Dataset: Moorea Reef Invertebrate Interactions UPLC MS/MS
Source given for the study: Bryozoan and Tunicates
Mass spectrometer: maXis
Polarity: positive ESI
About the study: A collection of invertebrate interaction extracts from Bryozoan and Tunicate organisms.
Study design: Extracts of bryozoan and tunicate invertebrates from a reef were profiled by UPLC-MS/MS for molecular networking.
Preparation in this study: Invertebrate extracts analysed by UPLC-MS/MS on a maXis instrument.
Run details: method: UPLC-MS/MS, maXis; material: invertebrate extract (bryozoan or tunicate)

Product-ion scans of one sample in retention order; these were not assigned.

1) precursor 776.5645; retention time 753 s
107.0840 [40] | 184.0718 [41] | 362.9224 [100] | 385.2712 [80] | 386.2687 [54] | 430.9154 [38] | 485.3505 [41] | 635.5344 [43] | 639.4274 [42] | 710.5850 [37] | 732.4981 [43] | 773.6432 [38] | 774.5308 [81] | 774.6272 [45]

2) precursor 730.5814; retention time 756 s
158.9637 [43] | 226.9540 [100] | 227.9482 [28] | 307.2993 [31] | 339.2854 [78] | 349.9303 [34] | 392.2850 [32] | 392.9445 [26] | 430.9143 [42] | 578.5016 [28] | 591.4937 [63] | 592.5073 [59] | 686.4439 [41] | 687.4373 [36]

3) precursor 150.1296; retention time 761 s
106.0653 [69] | 107.0611 [8] | 109.0978 [30] | 120.0786 [59] | 133.0806 [27] | 134.0591 [15] | 134.0928 [61] | 135.1010 [100] | 135.1205 [32]

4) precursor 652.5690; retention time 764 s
151.1476 [34] | 153.0880 [27] | 174.9329 [31] | 212.0638 [30] | 226.9455 [100] | 239.2277 [29] | 241.0338 [30] | 263.1241 [26] | 311.2947 [28] | 312.8990 [30] | 451.9508 [27] | 500.4823 [27] | 619.3875 [31] | 650.4131 [27]

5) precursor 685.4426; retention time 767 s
165.0851 [23] | 173.0891 [19] | 205.0075 [20] | 297.2734 [18] | 311.2939 [31] | 325.2762 [18] | 392.1840 [18] | 438.3016 [22] | 545.4480 [22] | 605.0533 [20] | 627.5435 [19] | 683.4252 [18] | 683.5988 [23] | 685.4335 [100]

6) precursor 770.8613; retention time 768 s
146.9181 [8] | 158.9668 [15] | 226.9504 [100] | 227.9524 [8] | 228.9791 [8] | 294.8342 [8] | 294.9379 [32] | 362.9238 [53] | 430.9139 [42] | 431.9205 [13] | 437.1692 [8] | 591.4736 [8] | 766.4033 [8] | 768.7316 [10]

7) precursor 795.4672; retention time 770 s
124.9992 [16] | 158.9634 [57] | 174.9386 [15] | 184.0696 [19] | 185.0725 [11] | 220.0920 [14] | 226.9507 [100] | 430.9079 [14] | 464.2708 [12] | 613.5064 [11] | 710.3682 [24] | 711.3876 [13] | 741.4948 [12] | 793.9235 [12]

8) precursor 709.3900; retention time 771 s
128.0217 [62] | 181.0900 [60] | 301.2073 [55] | 362.9286 [80] | 367.3053 [59] | 368.8725 [54] | 440.1608 [58] | 451.3221 [70] | 556.5164 [100] | 566.8738 [65] | 591.0550 [55] | 640.5835 [90] | 642.5751 [54] | 664.4482 [56]

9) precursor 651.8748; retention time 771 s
226.9516 [100] | 242.9228 [27] | 254.2352 [25] | 294.9382 [20] | 297.2850 [18] | 306.2195 [17] | 310.9151 [15] | 311.2835 [16] | 336.9162 [18] | 376.1933 [16] | 648.4775 [16] | 648.5839 [17] | 649.4402 [22] | 649.5568 [17]

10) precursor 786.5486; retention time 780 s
123.0919 [40] | 158.9635 [47] | 226.9484 [72] | 254.2570 [50] | 369.2387 [38] | 380.8904 [39] | 430.9242 [70] | 447.8988 [100] | 498.8975 [57] | 499.9105 [37] | 634.9283 [47] | 636.9797 [39] | 699.7358 [41] | 719.8289 [40]

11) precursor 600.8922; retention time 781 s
158.9600 [18] | 159.9681 [20] | 222.1506 [17] | 226.9510 [100] | 269.3031 [22] | 329.2517 [17] | 346.2413 [18] | 362.9297 [22] | 363.9985 [24] | 430.9131 [20] | 468.1618 [19] | 558.9357 [18] | 565.3159 [18] | 597.5898 [25]

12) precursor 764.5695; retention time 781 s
121.0833 [50] | 158.9628 [89] | 165.0108 [45] | 184.0794 [49] | 226.9516 [100] | 352.8965 [71] | 354.8770 [51] | 362.9242 [54] | 387.2857 [94] | 488.8442 [52] | 700.4599 [49] | 755.5067 [59] | 761.9132 [43] | 762.5622 [57]

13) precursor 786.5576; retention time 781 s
107.9666 [45] | 108.0823 [38] | 139.1100 [42] | 184.0687 [67] | 187.0476 [48] | 226.9515 [80] | 242.9214 [40] | 331.2698 [44] | 430.9151 [100] | 498.9043 [38] | 534.8387 [50] | 633.4758 [38] | 745.4973 [41] | 783.5730 [47]

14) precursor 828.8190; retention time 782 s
158.9621 [27] | 226.9512 [100] | 284.9194 [24] | 352.8979 [26] | 354.8922 [40] | 362.9295 [22] | 378.2943 [22] | 420.8850 [56] | 429.2335 [21] | 430.9096 [37] | 510.8997 [21] | 625.8698 [21] | 753.7040 [21] | 826.5729 [21]

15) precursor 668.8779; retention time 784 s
186.1860 [15] | 223.0671 [15] | 226.9506 [100] | 226.9845 [20] | 227.9571 [18] | 229.1351 [20] | 256.9626 [22] | 362.9280 [17] | 380.1758 [20] | 430.9212 [49] | 512.4822 [15] | 534.5157 [15] | 566.8837 [39] | 605.5092 [18]

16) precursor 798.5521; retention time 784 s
163.0338 [32] | 164.0047 [38] | 226.9495 [100] | 226.9875 [28] | 227.9557 [28] | 352.9381 [29] | 353.8954 [28] | 430.9155 [38] | 528.2939 [28] | 624.8347 [25] | 732.4864 [42] | 755.4952 [32] | 795.5300 [38] | 796.7155 [34]

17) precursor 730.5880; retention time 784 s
136.9949 [31] | 158.9612 [44] | 226.9516 [85] | 311.3350 [39] | 339.2879 [100] | 353.2484 [30] | 362.9258 [43] | 412.8958 [29] | 420.8866 [36] | 422.8773 [38] | 578.7628 [31] | 589.5319 [31] | 676.4669 [60] | 728.5842 [31]

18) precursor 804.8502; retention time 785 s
158.9624 [48] | 184.0709 [27] | 226.9497 [100] | 362.9208 [37] | 430.9103 [54] | 515.4317 [18] | 517.8730 [20] | 566.8879 [38] | 570.8668 [22] | 624.9987 [17] | 634.8893 [29] | 706.8191 [18] | 770.8431 [24] | 801.5581 [20]

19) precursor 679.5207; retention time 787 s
144.0189 [29] | 156.0359 [39] | 162.0290 [100] | 226.9548 [86] | 242.9250 [30] | 502.6755 [29] | 521.5306 [34] | 524.4814 [30] | 525.4902 [27] | 542.4907 [84] | 542.5342 [53] | 543.5138 [53] | 558.4858 [39] | 679.5221 [57]

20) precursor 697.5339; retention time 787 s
48.0316 [23] | 158.9653 [51] | 162.0253 [32] | 178.0278 [20] | 226.9516 [100] | 294.9312 [23] | 362.9326 [59] | 540.5128 [25] | 542.4914 [35] | 555.5049 [20] | 640.4641 [64] | 641.4768 [46] | 642.4676 [24] | 694.5684 [27]

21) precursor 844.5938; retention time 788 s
158.9626 [26] | 184.0716 [37] | 226.9520 [100] | 294.9414 [36] | 362.9235 [30] | 363.1910 [22] | 430.9137 [54] | 446.8960 [45] | 773.5183 [23] | 783.5370 [32] | 785.5123 [23] | 786.5119 [30] | 842.5997 [25] | 844.5844 [54]

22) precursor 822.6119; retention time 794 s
104.1203 [5] | 184.0717 [100] | 185.0745 [9] | 186.0851 [5] | 226.9523 [10] | 242.9250 [13] | 362.9142 [5] | 454.2545 [5] | 551.5123 [5] | 597.1870 [5] | 805.5485 [5] | 818.6032 [9] | 819.6038 [5] | 822.6038 [21]

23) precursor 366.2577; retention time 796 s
159.9795 [57] | 196.0045 [53] | 196.9710 [53] | 203.0352 [61] | 214.9189 [52] | 271.9070 [66] | 289.8940 [57] | 306.8835 [57] | 316.2040 [100] | 317.9026 [90] | 318.9048 [59] | 331.4031 [67] | 339.2409 [55] | 364.2293 [55]

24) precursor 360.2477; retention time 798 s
86.0995 [28] | 97.1049 [30] | 159.9868 [100] | 173.1282 [27] | 177.9956 [41] | 195.9979 [26] | 210.9995 [25] | 214.0168 [40] | 214.9210 [30] | 235.8773 [27] | 258.2144 [25] | 264.2677 [33] | 285.8702 [27] | 338.9150 [29]

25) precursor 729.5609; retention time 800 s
126.0576 [15] | 137.0789 [15] | 150.0541 [15] | 156.0411 [31] | 253.2050 [17] | 257.2242 [15] | 293.2037 [18] | 339.2866 [41] | 357.1510 [16] | 556.5115 [16] | 574.5187 [100] | 575.5159 [35] | 576.5150 [23] | 658.4718 [17]

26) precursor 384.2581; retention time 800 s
111.1160 [50] | 177.9972 [97] | 214.9172 [71] | 228.8976 [46] | 232.2954 [43] | 232.9247 [100] | 245.9858 [43] | 264.2658 [79] | 291.8464 [44] | 320.3880 [49] | 328.3870 [54] | 332.8715 [44] | 334.4046 [46] | 354.8805 [48]

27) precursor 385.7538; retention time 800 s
108.0821 [58] | 121.0853 [54] | 128.9027 [69] | 132.9008 [54] | 135.0834 [54] | 181.0224 [55] | 214.9164 [83] | 227.9718 [79] | 244.9338 [60] | 250.9405 [100] | 319.0078 [54] | 340.8583 [65] | 345.9261 [54] | 379.8502 [73]

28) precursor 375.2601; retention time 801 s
107.0878 [51] | 174.9173 [49] | 198.2207 [46] | 264.2672 [100] | 265.2665 [70] | 283.8387 [61] | 312.9175 [48] | 317.8507 [48] | 322.9131 [50] | 324.2333 [48] | 331.2149 [59] | 332.9510 [57] | 337.2083 [59] | 357.2372 [50]

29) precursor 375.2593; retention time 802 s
136.9279 [95] | 154.9467 [87] | 180.9584 [75] | 223.0258 [87] | 229.8646 [78] | 236.1063 [85] | 264.2707 [100] | 272.3108 [80] | 314.9429 [83] | 316.1760 [82] | 317.9042 [92] | 333.8629 [82] | 349.3605 [83] | 350.2756 [90]

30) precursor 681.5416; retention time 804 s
166.0908 [22] | 249.1264 [25] | 258.2209 [22] | 260.2384 [16] | 265.2581 [18] | 502.5274 [21] | 524.4857 [54] | 525.4893 [28] | 536.7266 [18] | 537.2474 [17] | 540.3036 [23] | 542.4896 [100] | 543.4992 [73] | 679.5199 [22]

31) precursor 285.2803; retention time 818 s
97.9929 [45] | 156.9663 [48] | 178.9550 [60] | 194.9030 [62] | 216.9317 [42] | 219.9566 [71] | 230.8672 [42] | 230.9458 [43] | 234.9539 [100] | 239.8777 [50] | 244.9433 [65] | 245.9098 [45] | 246.9339 [47] | 250.8971 [51]

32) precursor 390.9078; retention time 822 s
125.1303 [34] | 149.0226 [100] | 161.2030 [36] | 298.1250 [35] | 333.2344 [43] | 336.3898 [38] | 336.9226 [51] | 342.3658 [40] | 344.9247 [36] | 349.1151 [36] | 359.8737 [44] | 369.1887 [37] | 372.8979 [37] | 388.2831 [39]

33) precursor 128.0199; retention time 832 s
65.2006 [10] | 116.9281 [100] | 116.9457 [96]

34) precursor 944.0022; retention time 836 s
564.9614 [4] | 732.1603 [16] | 747.5842 [15] | 762.6635 [25] | 765.6600 [15] | 805.5670 [15] | 824.6178 [8] | 829.6115 [15] | 858.6077 [10] | 872.7224 [17] | 882.9467 [18] | 932.3172 [15] | 936.7314 [13] | 943.9887 [100]

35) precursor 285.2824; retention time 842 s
97.9901 [34] | 159.9425 [44] | 198.9383 [45] | 221.9281 [45] | 224.9428 [36] | 228.8965 [39] | 230.9394 [32] | 234.9507 [100] | 238.9080 [38] | 242.9461 [40] | 244.9401 [34] | 252.9661 [32] | 260.9158 [38] | 269.9270 [35]
